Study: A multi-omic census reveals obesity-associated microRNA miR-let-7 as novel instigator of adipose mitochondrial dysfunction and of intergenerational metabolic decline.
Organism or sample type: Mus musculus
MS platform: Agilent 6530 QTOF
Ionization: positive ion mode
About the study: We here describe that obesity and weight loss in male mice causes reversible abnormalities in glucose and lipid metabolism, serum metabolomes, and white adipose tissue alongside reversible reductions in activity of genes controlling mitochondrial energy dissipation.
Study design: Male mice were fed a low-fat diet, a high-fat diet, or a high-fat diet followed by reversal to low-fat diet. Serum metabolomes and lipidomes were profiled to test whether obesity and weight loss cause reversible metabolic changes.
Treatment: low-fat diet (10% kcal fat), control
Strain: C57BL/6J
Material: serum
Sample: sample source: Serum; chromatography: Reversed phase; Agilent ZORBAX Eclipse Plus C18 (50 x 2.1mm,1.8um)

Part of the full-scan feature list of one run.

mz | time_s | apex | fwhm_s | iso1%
100.156 | 223 | 2.4e3 | 7 | -
359.193 | 223 | 2.2e3 | 3 | 32
318.162 | 223 | 1.9e3 | 2 | -
189.091 | 223 | 9.3e2 | 3 | -
128.071 | 223 | 7.3e2 | 10 | -
151.034 | 224 | 1.1e3 | 14 | -
178.054 | 224 | 2.7e3 | 2 | -
188.091 | 224 | 1.9e3 | 2 | -
149.987 | 224 | 7.6e2 | 4 | -
252.073 | 224 | 2.1e3 | 2 | -
238.070 | 224 | 1.8e3 | 2 | -
198.077 | 224 | 1.2e3 | 2 | -
177.111 | 225 | 2.0e3 | 2 | -
133.087 | 225 | 4.1e3 | 3 | -
89.060 | 225 | 3.2e3 | 2 | -
279.075 | 225 | 2.4e3 | 2 | -
117.040 | 225 | 2.2e3 | 1 | -
125.026 | 225 | 1.3e3 | 2 | -
240.181 | 225 | 1.3e3 | 2 | -
151.095 | 225 | 1.2e3 | 3 | -
274.126 | 225 | 1.1e3 | 2 | -
45.034 | 225 | 7.3e2 | 3 | -
203.139 | 225 | 2.1e3 | 2 | -
110.011 | 225 | 1.3e3 | 29 | -
274.168 | 226 | 1.2e3 | 2 | -
423.151 | 226 | 1.2e3 | 1 | -
167.014 | 226 | 1.1e3 | 3 | -
130.043 | 226 | 9.7e2 | 3 | -
124.029 | 226 | 1.5e3 | 3 | -
150.049 | 226 | 7.6e2 | 1 | -
163.096 | 226 | 4.2e3 | 2 | -
191.090 | 226 | 3.6e3 | 1 | -
189.124 | 226 | 1.5e3 | 2 | -
484.752 | 226 | 1.4e3 | 1 | 62
293.057 | 226 | 1.3e3 | 3 | -
142.055 | 226 | 7.6e2 | 4 | -
103.041 | 227 | 1.6e3 | 3 | -
619.116 | 227 | 1.5e3 | 2 | -
394.165 | 227 | 8.7e2 | 2 | -
149.985 | 227 | 7.3e2 | 14 | -
